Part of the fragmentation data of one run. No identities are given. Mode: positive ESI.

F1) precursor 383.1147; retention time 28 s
  323.110 <389>
  321.120 <102>
  306.101 <117>
  305.100 <1000>
  304.111 <53>
  303.110 <183>
  261.117 <136>
  245.104 <56>
  243.107 <228>
  225.099 <73>

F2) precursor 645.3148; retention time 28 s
  445.198 <55>
  444.197 <265>
  443.195 <1000>
  295.110 <40>
  278.097 <59>
  277.094 <532>
  260.089 <38>
  259.083 <215>
  241.074 <97>

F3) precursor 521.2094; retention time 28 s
  444.200 <113>
  443.196 <496>
  295.105 <81>
  279.094 <22>
  278.100 <125>
  277.096 <1000>
  260.091 <55>
  259.084 <551>
  241.075 <265>
  223.063 <22>

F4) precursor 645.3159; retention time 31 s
  461.208 <29>
  445.196 <32>
  444.199 <276>
  443.194 <1000>
  295.105 <53>
  278.099 <61>
  277.095 <477>
  260.090 <23>
  259.085 <207>
  241.074 <95>

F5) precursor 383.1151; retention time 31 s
  323.110 <376>
  321.119 <102>
  306.101 <119>
  305.100 <1000>
  303.111 <170>
  263.109 <81>
  261.118 <121>
  244.110 <88>
  243.107 <233>
  225.095 <84>

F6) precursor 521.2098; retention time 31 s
  444.199 <134>
  443.194 <467>
  295.107 <76>
  279.099 <22>
  278.098 <122>
  277.095 <1000>
  260.086 <53>
  259.085 <466>
  241.073 <295>
  223.062 <23>

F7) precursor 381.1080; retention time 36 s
  321.102 <56>
  305.098 <59>
  303.099 <49>
  284.118 <55>
  262.106 <107>
  261.101 <1000>
  244.096 <76>
  243.090 <562>
  225.078 <246>
  213.082 <41>

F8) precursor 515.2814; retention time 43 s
  304.171 <69>
  303.184 <42>
  302.181 <91>
  287.119 <72>
  271.139 <52>
  270.139 <171>
  269.136 <1000>
  267.177 <65>
  266.171 <190>
  155.067 <50>

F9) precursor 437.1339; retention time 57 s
  335.138 <189>
  318.128 <152>
  317.126 <1000>
  300.120 <119>
  299.115 <487>
  297.103 <102>
  281.105 <249>
  279.088 <80>
  273.134 <78>
  263.099 <63>

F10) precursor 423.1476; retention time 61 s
  363.143 <209>
  361.153 <187>
  346.136 <123>
  345.132 <1000>
  343.146 <201>
  337.162 <164>
  301.150 <340>
  285.131 <120>
  283.135 <196>
  265.128 <128>

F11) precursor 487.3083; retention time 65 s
  373.273 <103>
  357.270 <40>
  356.266 <307>
  355.262 <1000>
  337.251 <52>
  245.153 <68>
  227.178 <38>
  213.163 <69>
  199.147 <37>
  159.116 <46>

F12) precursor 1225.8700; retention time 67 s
  819.589 <42>
  818.585 <143>
  817.582 <275>
  800.576 <41>
  799.572 <77>
  391.283 <67>
  374.277 <251>
  373.273 <1000>
  356.266 <151>
  355.262 <530>

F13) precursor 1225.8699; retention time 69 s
  819.590 <36>
  818.586 <135>
  817.583 <266>
  800.575 <41>
  799.572 <81>
  391.284 <81>
  374.277 <261>
  373.273 <1000>
  356.266 <149>
  355.263 <561>

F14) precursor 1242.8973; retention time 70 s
  818.585 <258>
  817.583 <514>
  431.276 <230>
  427.323 <247>
  426.321 <996>
  391.284 <134>
  374.277 <252>
  373.273 <1000>
  356.266 <114>
  355.262 <430>

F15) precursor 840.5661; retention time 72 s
  449.276 <86>
  433.285 <50>
  432.271 <118>
  431.277 <1000>
  356.273 <116>
  355.261 <111>

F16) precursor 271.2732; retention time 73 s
  254.246 <112>
  240.232 <1000>
  213.001 <100>
  194.989 <229>
  185.004 <214>
  167.085 <112>
  166.993 <295>
  165.069 <86>
  157.008 <85>
  152.943 <138>

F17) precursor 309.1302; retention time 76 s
  248.971 <46>
  230.957 <66>
  206.976 <88>
  190.963 <263>
  188.965 <532>
  172.951 <179>
  170.955 <1000>
  155.931 <60>
  154.942 <289>
  152.943 <867>

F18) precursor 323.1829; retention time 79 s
  323.186 <83>
  302.135 <256>
  301.131 <1000>
  284.124 <71>
  283.122 <576>
  265.107 <272>
  257.107 <68>
  245.103 <142>
  227.093 <73>
  209.082 <86>

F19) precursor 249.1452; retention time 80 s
  246.114 <134>
  245.106 <1000>
  239.094 <146>
  231.090 <169>
  228.099 <155>
  227.098 <614>
  221.083 <136>
  209.079 <207>
  197.088 <118>
  172.169 <234>

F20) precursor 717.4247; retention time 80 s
  493.271 <55>
  492.271 <278>
  491.268 <1000>
  302.135 <84>
  301.131 <663>
  284.123 <47>
  283.121 <247>
  265.111 <77>

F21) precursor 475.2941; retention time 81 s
  475.291 <153>
  459.271 <49>
  287.150 <85>
  286.156 <102>
  285.154 <417>
  267.143 <130>
  250.148 <160>
  249.145 <1000>
  247.137 <70>
  229.127 <50>

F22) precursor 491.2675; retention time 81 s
  491.267 <78>
  303.138 <29>
  302.134 <195>
  301.132 <1000>
  284.124 <74>
  283.121 <462>
  267.118 <24>
  266.115 <33>
  265.110 <216>
  245.105 <54>

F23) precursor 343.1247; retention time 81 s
  302.133 <183>
  301.131 <1000>
  284.124 <49>
  283.120 <508>
  271.122 <50>
  265.110 <253>
  245.106 <268>
  239.096 <57>
  227.097 <89>
  209.084 <79>

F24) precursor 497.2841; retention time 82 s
  478.284 <170>
  477.281 <681>
  459.267 <143>
  289.139 <598>
  287.142 <119>
  287.124 <100>
  272.131 <148>
  271.127 <1000>
  253.116 <76>
  251.121 <103>

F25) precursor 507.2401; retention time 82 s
  507.243 <52>
  301.097 <66>
  300.098 <168>
  299.094 <1000>
  298.094 <49>
  297.099 <84>
  282.084 <51>
  281.083 <307>
  243.067 <289>
  225.059 <69>

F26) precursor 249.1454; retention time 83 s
  246.110 <123>
  245.105 <1000>
  239.095 <96>
  231.090 <144>
  227.094 <357>
  217.076 <68>
  209.082 <297>
  172.168 <111>
  159.007 <79>
  155.035 <80>

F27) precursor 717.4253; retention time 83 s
  493.275 <54>
  492.271 <270>
  491.268 <1000>
  302.134 <105>
  301.131 <671>
  284.124 <34>
  283.121 <258>
  265.110 <84>

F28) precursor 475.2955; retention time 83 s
  475.290 <143>
  459.269 <39>
  287.149 <91>
  286.157 <119>
  285.154 <374>
  268.146 <43>
  267.143 <119>
  250.148 <146>
  249.145 <1000>
  247.138 <51>

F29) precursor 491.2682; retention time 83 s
  491.268 <60>
  303.133 <31>
  302.135 <128>
  301.132 <1000>
  284.123 <83>
  283.122 <542>
  267.119 <20>
  265.110 <196>
  245.105 <50>
  227.094 <37>

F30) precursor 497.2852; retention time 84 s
  478.282 <176>
  477.278 <597>
  459.265 <124>
  449.283 <71>
  305.120 <89>
  290.139 <78>
  289.138 <545>
  287.146 <86>
  271.128 <1000>
  251.123 <112>

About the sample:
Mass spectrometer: maXis
Sample: method: LC-MS/MS, maXis Q-ToF, positive mode; run type: standard; material: synthetic acyl ester mixture with fatty acid C19:2
Dataset: Synthetic mixtures of acyl esters
Keywords: acyl esters, lipid
MassIVE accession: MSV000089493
